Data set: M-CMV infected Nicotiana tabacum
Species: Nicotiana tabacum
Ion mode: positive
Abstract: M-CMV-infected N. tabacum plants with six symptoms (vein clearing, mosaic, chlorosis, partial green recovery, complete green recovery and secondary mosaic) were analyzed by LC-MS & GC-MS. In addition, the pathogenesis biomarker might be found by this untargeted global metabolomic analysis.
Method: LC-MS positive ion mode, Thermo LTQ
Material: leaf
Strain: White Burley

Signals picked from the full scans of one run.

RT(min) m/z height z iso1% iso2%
3.38 228.2 1.3e4 - - -
3.38 230.2 1.3e4 - - -
3.38 605.3 1.2e4 - - -
3.38 241.2 1.2e4 - - -
3.38 556.3 1.2e4 - - -
3.39 429.6 2.3e4 - - -
3.39 229.1 1.8e4 - - -
3.39 405.4 1.6e4 - - -
3.39 642.2 1.3e4 - - -
3.39 257.2 1.0e4 - - -
3.40 251.1 3.6e4 - - -
3.40 435.4 3.1e4 1 37 -
3.40 365.3 2.7e4 - - -
3.40 270.2 2.3e4 - - -
3.40 175.1 2.3e4 - - -
3.40 454.6 1.7e4 - - -
3.40 462.2 1.2e4 - - -
3.40 466.2 1.0e4 - - -
3.41 908.5 4.5e4 1 38 15
3.41 430.1 4.1e4 1 33 -
3.41 381.4 1.4e4 - - -
3.41 537.5 1.0e4 - - -
3.41 538.1 4.0e4 1 32 -
3.41 519.2 2.0e4 - - -
3.41 449.4 1.8e4 - - -
3.41 329.3 1.6e4 - - -
3.41 857.3 1.3e4 - - -
3.41 86.2 1.2e4 - - -
3.41 543.4 1.2e4 - - -
3.42 305.2 5.7e4 1 22 -
3.42 552.1 2.5e4 1 37 -
3.42 551.5 2.1e4 - - -
3.42 327.2 1.8e4 - - -
3.42 439.4 1.5e4 - - -
3.42 246.2 1.1e4 - - -
3.42 404.2 1.0e4 - - -
3.43 573.4 2.2e4 1 32 21
3.43 740.5 1.6e4 - - -
3.43 104.0 1.5e4 - - -
3.43 384.3 1.0e4 - - -
3.43 298.1 3.0e4 - - -
3.43 700.3 2.4e4 1 34 21
3.43 717.0 2.0e4 - - -
3.43 722.4 2.0e4 1 49 -
3.43 551.1 1.7e4 - - -
3.44 873.4 2.1e4 1 51 21
3.44 688.3 2.0e4 - - -
3.44 325.3 1.3e4 - - -
3.45 303.3 3.0e4 - - -
3.45 173.1 2.8e4 - - -
3.45 518.1 2.6e4 - - -
3.45 286.3 1.2e4 - - -
3.46 903.2 1.6e4 - - -
3.46 389.4 1.5e4 - - -
3.46 192.1 6.1e4 - - -
3.46 886.3 1.8e4 1 84 -
3.46 94.1 1.5e4 - - -
3.47 313.3 2.9e4 - - -
3.47 533.1 2.3e4 1 34 -
3.47 214.1 2.3e4 - - -
3.47 555.5 1.5e4 - - -
3.47 146.1 1.5e4 - - -
3.48 508.1 2.9e4 1 33 17
3.48 85.0 2.0e4 - - -
3.48 427.3 1.9e4 - - -
3.48 272.2 1.6e4 - - -
3.48 378.2 1.4e4 - - -
3.48 370.7 1.4e4 - - -
3.48 422.2 1.4e4 - - -
3.48 513.4 1.3e4 1 40 -
3.48 610.3 1.1e4 - - -
3.49 383.4 1.6e4 - - -
3.49 361.3 2.3e4 - - -
3.49 664.2 1.3e4 1 48 -
3.49 363.1 1.1e4 - - -
3.50 347.3 4.8e4 - - -
3.50 342.2 1.9e4 - - -
3.50 559.5 1.6e4 1 28 -
3.50 362.3 1.2e4 - - -
3.50 284.1 1.2e4 - - -
3.50 293.3 1.0e4 - - -
3.51 537.3 4.6e4 - - -
3.51 538.2 4.4e4 1 34 -
3.51 543.4 1.5e4 - - -
3.51 490.3 1.1e4 - - -
3.51 554.0 1.1e4 - - -
3.51 407.3 1.1e4 - - -
3.51 158.2 1.1e4 - - -
3.52 326.2 2.9e4 - - -
3.52 331.3 1.7e4 - - -
3.52 873.5 1.4e4 - - -
3.52 395.4 1.0e4 - - -
3.52 666.5 2.9e4 1 51 -
3.52 776.8 2.0e4 - - -
3.52 779.4 1.4e4 - - -
3.52 397.4 1.1e4 - - -
3.52 128.1 1.1e4 - - -
3.52 394.4 1.0e4 - - -
3.53 569.5 1.7e4 - - -
3.53 322.2 1.4e4 - - -
3.54 327.3 4.3e4 1 25 -
3.54 292.3 1.7e4 - - -
3.54 355.3 2.9e4 - - -
3.54 350.2 1.5e4 - - -
3.54 349.4 1.2e4 - - -
3.55 344.3 3.3e4 - - -
3.55 216.2 3.0e4 - - -
3.55 92.2 1.4e4 - - -
3.56 821.2 3.0e4 1 52 -
3.56 335.4 2.7e4 - - -
3.56 475.5 2.3e4 - - -
3.56 652.6 1.1e4 - - -
3.56 468.2 4.6e4 1 23 12
3.56 473.4 1.5e4 - - -
3.57 523.5 2.2e4 - - -
3.57 320.2 1.9e4 - - -
3.57 861.5 1.5e4 - - -
3.57 178.1 1.4e4 - - -
3.58 839.3 6.1e4 1 38 28
3.58 347.2 2.3e4 - - -
3.58 495.4 1.7e4 - - -
3.58 294.2 1.7e4 - - -
3.58 348.2 1.6e4 - - -
3.58 312.7 1.6e4 - - -
3.58 690.0 1.3e4 - - -
3.58 319.3 1.3e4 - - -
3.58 166.2 4.4e4 - - -
3.58 299.1 3.1e4 - - -
3.58 321.2 2.0e4 - - -
3.58 614.1 1.9e4 - - -
3.58 431.5 1.7e4 - - -
3.58 309.3 1.3e4 - - -
3.58 356.3 1.3e4 - - -
3.58 691.0 1.1e4 - - -
3.58 683.5 1.0e4 - - -
3.59 378.3 5.9e4 - - -
3.59 301.3 4.9e4 - - -
3.59 612.1 3.6e4 1 63 -
3.59 595.1 3.5e4 - - -
3.59 580.3 3.0e4 - - -
3.59 406.2 2.3e4 - - -
3.59 327.3 2.1e4 - - -
3.59 271.3 1.9e4 - - -
3.59 712.6 1.8e4 1 57 -
3.59 407.2 1.6e4 - - -
3.59 427.4 1.6e4 - - -
3.59 617.4 1.5e4 - - -
3.59 487.6 1.5e4 - - -
3.59 313.3 1.4e4 - - -
3.59 277.2 1.2e4 - - -
3.59 437.3 1.1e4 - - -
3.59 339.2 1.0e4 - - -
3.60 447.1 5.5e4 - - -
3.60 611.1 4.8e4 - - -
3.60 234.8 4.8e4 - - -
3.60 596.2 4.7e4 1 45 -
3.60 362.2 4.6e4 - - -
3.60 405.1 3.8e4 - - -
3.60 316.2 3.8e4 - - -
3.60 448.9 3.7e4 - - -
3.60 593.6 3.6e4 - - -
3.60 417.3 2.8e4 - - -
3.60 332.2 2.7e4 - - -
3.60 338.1 2.6e4 - - -
3.60 416.3 2.4e4 - - -
3.60 599.2 2.1e4 1 52 -
3.60 323.2 2.0e4 - - -
3.60 430.4 1.9e4 - - -
3.60 711.3 1.8e4 - - -
3.60 418.3 1.7e4 - - -
3.60 298.1 1.7e4 - - -
3.60 693.2 1.7e4 - - -
3.60 336.3 1.5e4 - - -
3.60 508.1 1.5e4 - - -
3.60 227.2 1.4e4 - - -
3.60 350.3 1.4e4 - - -
3.60 598.2 1.4e4 - - -
3.60 753.8 1.4e4 - - -
3.60 457.2 1.3e4 - - -
3.60 333.1 1.3e4 - - -
3.60 371.4 1.3e4 - - -
3.60 349.4 1.2e4 - - -
3.60 497.4 1.2e4 - - -
3.60 516.2 1.1e4 - - -
3.60 481.3 1.1e4 - - -
3.60 474.2 1.1e4 - - -
3.60 685.2 1.1e4 - - -
3.60 592.6 1.0e4 - - -
3.60 219.2 5.8e4 - - -
3.60 165.2 4.3e4 - - -
3.60 337.2 3.9e4 - - -
3.60 415.3 3.9e4 - - -
3.60 448.1 3.7e4 - - -
3.60 414.4 3.6e4 - - -
3.60 413.4 3.5e4 - - -
3.60 381.5 3.4e4 - - -
3.60 220.2 3.4e4 - - -
3.60 594.2 3.4e4 - - -
3.60 331.3 3.2e4 - - -
3.60 345.3 3.1e4 - - -
